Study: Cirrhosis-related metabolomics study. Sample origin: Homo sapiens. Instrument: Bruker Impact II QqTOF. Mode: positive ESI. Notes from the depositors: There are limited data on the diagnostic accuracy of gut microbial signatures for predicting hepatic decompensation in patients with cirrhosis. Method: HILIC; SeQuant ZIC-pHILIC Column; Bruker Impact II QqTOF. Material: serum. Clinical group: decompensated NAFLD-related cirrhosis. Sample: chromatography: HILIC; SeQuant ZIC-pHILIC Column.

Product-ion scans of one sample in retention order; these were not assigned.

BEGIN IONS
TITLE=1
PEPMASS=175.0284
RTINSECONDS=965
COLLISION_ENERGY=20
70.065 100
END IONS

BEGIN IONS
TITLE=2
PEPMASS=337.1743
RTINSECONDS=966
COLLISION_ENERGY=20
337.173 100
END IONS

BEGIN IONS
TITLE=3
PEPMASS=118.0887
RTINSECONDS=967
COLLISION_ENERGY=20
118.087 100
END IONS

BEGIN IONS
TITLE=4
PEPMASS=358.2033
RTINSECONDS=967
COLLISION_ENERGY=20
212.095 100
END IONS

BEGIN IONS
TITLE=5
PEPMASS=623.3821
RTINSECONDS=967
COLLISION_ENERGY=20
477.275 100
END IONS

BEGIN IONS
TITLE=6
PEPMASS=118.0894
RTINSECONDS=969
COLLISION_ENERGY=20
118.087 100
END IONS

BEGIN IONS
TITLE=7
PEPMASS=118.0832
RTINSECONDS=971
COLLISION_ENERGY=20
118.087 100
END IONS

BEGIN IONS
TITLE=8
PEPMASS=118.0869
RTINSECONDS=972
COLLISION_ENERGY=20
118.087 100
END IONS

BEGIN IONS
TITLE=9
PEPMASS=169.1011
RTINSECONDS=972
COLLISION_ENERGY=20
124.087 100
END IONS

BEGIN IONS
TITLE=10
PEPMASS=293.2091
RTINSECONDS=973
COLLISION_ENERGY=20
84.081 29
116.071 3
130.087 41
131.091 3
147.113 100
148.117 6
END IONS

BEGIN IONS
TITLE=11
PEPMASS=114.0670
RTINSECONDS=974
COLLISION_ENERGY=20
70.065 100
END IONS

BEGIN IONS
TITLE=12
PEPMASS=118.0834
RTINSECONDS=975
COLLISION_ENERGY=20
118.087 100
END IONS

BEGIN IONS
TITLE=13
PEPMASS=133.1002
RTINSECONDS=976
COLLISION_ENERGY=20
70.065 100
END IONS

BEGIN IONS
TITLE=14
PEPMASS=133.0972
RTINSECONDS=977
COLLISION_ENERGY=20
70.066 100
END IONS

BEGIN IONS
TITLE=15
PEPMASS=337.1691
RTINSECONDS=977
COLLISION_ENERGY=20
70.065 40
191.078 26
337.170 100
END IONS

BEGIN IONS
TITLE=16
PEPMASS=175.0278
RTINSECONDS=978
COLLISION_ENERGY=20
70.065 100
END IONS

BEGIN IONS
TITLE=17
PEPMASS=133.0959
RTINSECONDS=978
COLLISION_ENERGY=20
70.065 100
END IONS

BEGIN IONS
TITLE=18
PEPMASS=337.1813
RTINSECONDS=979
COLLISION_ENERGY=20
70.065 100
END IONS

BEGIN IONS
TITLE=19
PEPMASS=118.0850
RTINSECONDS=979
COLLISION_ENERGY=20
118.087 100
END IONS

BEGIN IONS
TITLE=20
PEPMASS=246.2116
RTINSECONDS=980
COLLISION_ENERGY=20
246.207 100
END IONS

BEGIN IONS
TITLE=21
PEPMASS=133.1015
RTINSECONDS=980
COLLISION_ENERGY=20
70.065 100
END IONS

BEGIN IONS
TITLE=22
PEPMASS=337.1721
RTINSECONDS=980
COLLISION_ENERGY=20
70.065 22
337.171 100
END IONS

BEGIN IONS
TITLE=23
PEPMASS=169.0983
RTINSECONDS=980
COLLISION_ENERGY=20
124.088 100
END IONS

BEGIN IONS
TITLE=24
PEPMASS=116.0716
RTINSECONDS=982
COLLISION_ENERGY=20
70.065 100
END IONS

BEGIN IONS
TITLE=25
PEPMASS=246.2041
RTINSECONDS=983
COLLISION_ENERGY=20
246.207 100
END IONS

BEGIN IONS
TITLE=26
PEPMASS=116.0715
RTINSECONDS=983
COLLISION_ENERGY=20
70.065 100
END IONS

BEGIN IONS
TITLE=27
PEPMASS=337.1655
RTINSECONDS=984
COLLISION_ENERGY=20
337.173 100
END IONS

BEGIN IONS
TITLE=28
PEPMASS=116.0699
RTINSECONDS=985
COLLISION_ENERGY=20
70.065 100
END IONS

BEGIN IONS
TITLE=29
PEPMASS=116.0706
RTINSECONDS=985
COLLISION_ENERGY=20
70.065 100
END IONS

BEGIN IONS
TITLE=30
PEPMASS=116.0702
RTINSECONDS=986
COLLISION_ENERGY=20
70.065 100
END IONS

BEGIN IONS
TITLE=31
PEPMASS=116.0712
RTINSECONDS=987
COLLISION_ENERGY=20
70.065 100
END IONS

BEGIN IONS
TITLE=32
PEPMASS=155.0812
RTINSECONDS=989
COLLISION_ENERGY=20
110.071 100
END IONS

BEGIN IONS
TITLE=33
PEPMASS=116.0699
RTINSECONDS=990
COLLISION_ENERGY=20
70.065 100
116.070 10
END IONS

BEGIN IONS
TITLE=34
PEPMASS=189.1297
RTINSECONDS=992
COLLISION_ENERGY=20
84.081 100
END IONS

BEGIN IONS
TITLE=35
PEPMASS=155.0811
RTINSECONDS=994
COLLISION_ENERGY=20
110.071 100
END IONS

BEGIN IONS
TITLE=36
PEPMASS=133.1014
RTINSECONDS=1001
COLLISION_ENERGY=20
70.065 100
71.068 4
116.071 19
END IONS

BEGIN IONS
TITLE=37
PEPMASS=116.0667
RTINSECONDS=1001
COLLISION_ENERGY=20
70.065 100
71.069 4
116.071 9
END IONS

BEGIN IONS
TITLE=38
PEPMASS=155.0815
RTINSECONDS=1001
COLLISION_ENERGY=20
98.975 94
110.072 100
END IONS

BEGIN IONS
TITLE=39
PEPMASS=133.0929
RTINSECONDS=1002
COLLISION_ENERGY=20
70.065 100
71.068 4
115.088 2
116.071 16
END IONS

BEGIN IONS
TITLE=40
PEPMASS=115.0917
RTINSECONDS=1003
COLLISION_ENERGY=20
70.065 100
END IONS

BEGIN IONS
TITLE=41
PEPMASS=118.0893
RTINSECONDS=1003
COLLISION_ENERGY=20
70.065 100
116.070 24
118.087 84
END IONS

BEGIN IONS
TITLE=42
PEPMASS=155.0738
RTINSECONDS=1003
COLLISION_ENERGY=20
98.976 63
110.071 100
END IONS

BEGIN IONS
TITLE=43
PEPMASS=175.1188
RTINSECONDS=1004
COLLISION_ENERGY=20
70.065 100
END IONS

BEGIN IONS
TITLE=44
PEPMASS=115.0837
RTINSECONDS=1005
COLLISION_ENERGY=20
70.065 100
71.068 6
END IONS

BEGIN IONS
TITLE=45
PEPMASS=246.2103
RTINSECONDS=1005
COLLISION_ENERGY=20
70.066 39
88.076 35
133.097 37
246.206 100
END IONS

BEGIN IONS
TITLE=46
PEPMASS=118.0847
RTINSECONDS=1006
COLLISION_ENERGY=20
70.065 100
118.087 62
END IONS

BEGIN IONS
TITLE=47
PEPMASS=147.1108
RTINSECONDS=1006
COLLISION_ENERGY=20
84.081 100
END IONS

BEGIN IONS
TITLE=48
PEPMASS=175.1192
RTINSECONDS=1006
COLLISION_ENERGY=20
70.065 100
175.120 44
END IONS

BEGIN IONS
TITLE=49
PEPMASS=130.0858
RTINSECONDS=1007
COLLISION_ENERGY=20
70.065 100
116.071 16
END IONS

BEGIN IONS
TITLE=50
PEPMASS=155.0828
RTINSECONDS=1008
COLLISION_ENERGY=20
110.072 100
END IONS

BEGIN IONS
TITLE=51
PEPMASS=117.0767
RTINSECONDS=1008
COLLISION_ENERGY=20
70.065 100
END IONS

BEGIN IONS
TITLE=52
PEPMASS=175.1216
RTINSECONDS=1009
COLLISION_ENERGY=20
70.065 100
116.071 27
118.086 15
175.119 23
END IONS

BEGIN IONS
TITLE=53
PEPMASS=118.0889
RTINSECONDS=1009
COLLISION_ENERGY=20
70.065 92
118.087 100
END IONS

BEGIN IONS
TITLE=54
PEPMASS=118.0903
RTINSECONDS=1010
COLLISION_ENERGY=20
70.065 100
118.087 92
END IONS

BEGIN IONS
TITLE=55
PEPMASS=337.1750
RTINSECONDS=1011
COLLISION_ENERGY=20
337.171 100
END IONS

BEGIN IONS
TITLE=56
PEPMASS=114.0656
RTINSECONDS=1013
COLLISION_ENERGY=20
70.065 100
END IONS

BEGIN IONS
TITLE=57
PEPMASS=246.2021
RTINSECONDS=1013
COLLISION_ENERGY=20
246.206 100
END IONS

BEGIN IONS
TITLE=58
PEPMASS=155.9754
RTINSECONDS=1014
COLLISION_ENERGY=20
98.976 100
110.072 91
END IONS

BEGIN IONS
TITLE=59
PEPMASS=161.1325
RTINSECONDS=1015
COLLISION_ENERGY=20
72.081 100
END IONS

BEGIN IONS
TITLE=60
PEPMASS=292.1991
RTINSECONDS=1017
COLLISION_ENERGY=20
118.086 100
175.120 36
END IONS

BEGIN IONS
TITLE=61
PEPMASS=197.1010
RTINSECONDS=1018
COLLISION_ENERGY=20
98.976 100
END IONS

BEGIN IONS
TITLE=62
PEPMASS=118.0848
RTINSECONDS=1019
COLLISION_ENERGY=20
118.087 100
END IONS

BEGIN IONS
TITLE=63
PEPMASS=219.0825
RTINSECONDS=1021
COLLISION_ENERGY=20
98.976 100
END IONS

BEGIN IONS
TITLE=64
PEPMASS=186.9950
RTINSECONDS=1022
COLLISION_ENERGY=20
104.993 100
END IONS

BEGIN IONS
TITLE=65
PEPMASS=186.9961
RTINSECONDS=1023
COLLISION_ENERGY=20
104.992 100
END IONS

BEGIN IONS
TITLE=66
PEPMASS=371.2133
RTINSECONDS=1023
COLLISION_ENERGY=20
197.102 100
END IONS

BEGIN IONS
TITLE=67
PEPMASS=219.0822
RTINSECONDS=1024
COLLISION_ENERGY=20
98.976 100
219.083 95
END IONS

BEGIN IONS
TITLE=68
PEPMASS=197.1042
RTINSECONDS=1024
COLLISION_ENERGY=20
179.091 100
END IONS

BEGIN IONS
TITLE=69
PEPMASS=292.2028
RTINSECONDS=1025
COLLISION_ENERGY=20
118.086 100
175.120 46
END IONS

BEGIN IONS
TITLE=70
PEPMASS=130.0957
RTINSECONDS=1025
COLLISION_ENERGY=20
70.065 100
END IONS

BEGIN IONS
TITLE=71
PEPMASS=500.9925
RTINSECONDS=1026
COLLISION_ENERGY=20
104.993 56
172.980 14
186.996 91
254.983 52
268.998 100
270.003 6
336.986 11
351.003 10
418.989 38
433.005 22
500.992 8
END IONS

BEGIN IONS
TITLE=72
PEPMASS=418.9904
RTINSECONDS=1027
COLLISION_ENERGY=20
90.977 8
104.993 100
172.980 9
186.996 48
254.982 34
268.998 46
END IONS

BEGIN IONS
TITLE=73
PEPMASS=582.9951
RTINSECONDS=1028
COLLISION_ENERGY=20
104.993 19
172.982 5
186.996 28
254.982 36
268.998 100
270.001 7
351.001 5
418.989 36
433.004 29
434.005 3
500.993 25
501.997 3
515.009 12
582.992 3
END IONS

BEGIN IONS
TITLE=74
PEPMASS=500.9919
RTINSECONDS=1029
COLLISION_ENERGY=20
90.977 3
104.993 61
172.981 10
186.996 74
187.999 5
254.982 57
268.998 100
270.002 6
336.986 10
351.001 10
418.989 35
419.992 4
433.005 19
500.994 7
END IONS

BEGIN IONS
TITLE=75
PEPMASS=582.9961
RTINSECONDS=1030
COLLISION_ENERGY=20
104.993 20
186.996 37
254.982 28
268.998 100
270.000 5
351.000 5
418.989 33
419.990 5
433.006 31
434.007 5
500.992 28
501.998 4
515.009 13
582.995 4
END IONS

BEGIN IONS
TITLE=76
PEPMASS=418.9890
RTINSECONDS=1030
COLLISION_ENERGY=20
90.977 10
104.993 100
172.980 12
186.996 49
254.983 35
268.998 42
270.000 2
END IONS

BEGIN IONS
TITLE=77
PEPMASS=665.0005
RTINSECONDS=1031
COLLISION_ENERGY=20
104.993 12
186.996 15
254.982 26
268.998 100
269.999 8
351.000 15
418.988 25
433.005 40
500.993 54
501.999 8
515.008 35
516.008 7
582.993 9
664.996 14
END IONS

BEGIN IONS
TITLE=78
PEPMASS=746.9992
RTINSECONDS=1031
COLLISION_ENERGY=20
254.982 25
268.998 100
270.002 11
351.002 17
418.990 39
433.005 86
434.008 13
500.992 41
515.008 40
582.994 52
583.994 9
597.009 22
664.999 24
747.000 29
END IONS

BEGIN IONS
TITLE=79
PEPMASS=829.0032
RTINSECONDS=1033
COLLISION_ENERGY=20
268.998 48
351.002 19
418.990 28
433.004 68
500.992 55
515.008 100
582.993 20
597.008 17
664.996 36
679.011 26
747.007 11
829.002 45
END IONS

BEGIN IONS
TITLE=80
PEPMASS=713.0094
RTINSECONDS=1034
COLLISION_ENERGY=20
186.996 23
254.984 13
268.998 100
270.001 10
350.999 20
418.988 21
433.004 85
434.011 11
500.994 29
515.009 73
516.011 12
583.000 8
597.009 19
679.010 15
END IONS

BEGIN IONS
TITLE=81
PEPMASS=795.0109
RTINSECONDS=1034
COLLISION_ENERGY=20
186.996 14
268.998 71
351.001 19
418.987 16
433.003 82
500.992 36
515.008 100
516.007 12
597.013 37
665.003 15
679.017 24
747.002 13
END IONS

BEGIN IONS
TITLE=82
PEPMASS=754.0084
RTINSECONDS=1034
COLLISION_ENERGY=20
186.995 20
254.982 10
268.998 100
351.001 15
418.988 22
433.004 82
434.007 9
500.995 32
515.006 92
516.013 17
582.993 10
597.009 27
665.003 13
679.013 19
END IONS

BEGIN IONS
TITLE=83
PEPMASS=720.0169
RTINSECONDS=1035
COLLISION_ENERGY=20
104.992 8
186.996 11
268.998 81
270.000 6
351.002 13
433.005 80
434.009 12
515.008 100
516.014 14
597.012 33
598.015 5
679.013 19
680.019 4
END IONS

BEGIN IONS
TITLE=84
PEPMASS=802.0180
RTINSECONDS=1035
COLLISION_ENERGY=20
268.998 64
269.999 8
351.002 16
433.006 71
434.008 9
515.007 100
516.015 15
597.011 32
679.015 27
761.016 20
END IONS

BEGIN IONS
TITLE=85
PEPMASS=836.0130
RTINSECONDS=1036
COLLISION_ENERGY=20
186.996 11
268.998 64
351.002 12
418.987 15
433.006 68
500.994 30
515.008 100
516.013 17
582.994 13
597.011 30
665.003 14
679.015 25
761.009 17
829.009 10
END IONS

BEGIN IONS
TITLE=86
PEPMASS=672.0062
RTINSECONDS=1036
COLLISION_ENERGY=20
104.993 12
186.995 24
254.983 13
268.998 100
270.001 11
351.000 17
418.988 14
433.005 60
434.007 7
500.991 25
515.008 52
516.012 8
597.010 10
665.000 8
END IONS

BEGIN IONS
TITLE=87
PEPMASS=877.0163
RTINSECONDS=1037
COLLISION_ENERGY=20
268.998 51
351.000 11
433.005 57
500.993 29
515.008 100
516.010 11
597.010 22
665.000 14
679.013 31
761.013 16
843.019 19
END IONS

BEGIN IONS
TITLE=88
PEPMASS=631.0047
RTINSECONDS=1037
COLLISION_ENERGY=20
104.993 15
186.996 19
254.983 13
268.999 100
270.001 7
351.002 13
418.989 16
433.005 42
434.006 6
500.993 18
515.010 32
516.010 6
582.997 7
597.011 7
END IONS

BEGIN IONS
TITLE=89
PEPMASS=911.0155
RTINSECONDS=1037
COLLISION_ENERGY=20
268.998 36
433.005 49
500.995 45
515.009 100
582.993 21
597.011 44
665.003 19
679.014 29
746.997 21
761.020 16
829.007 20
END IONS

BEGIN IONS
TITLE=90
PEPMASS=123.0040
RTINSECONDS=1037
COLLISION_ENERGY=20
81.031 100
END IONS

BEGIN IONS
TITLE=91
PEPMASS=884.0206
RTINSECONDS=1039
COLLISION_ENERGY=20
268.998 56
351.001 12
433.006 77
434.009 11
515.008 100
516.012 24
597.013 51
598.013 10
679.014 46
761.019 34
762.021 9
843.014 29
END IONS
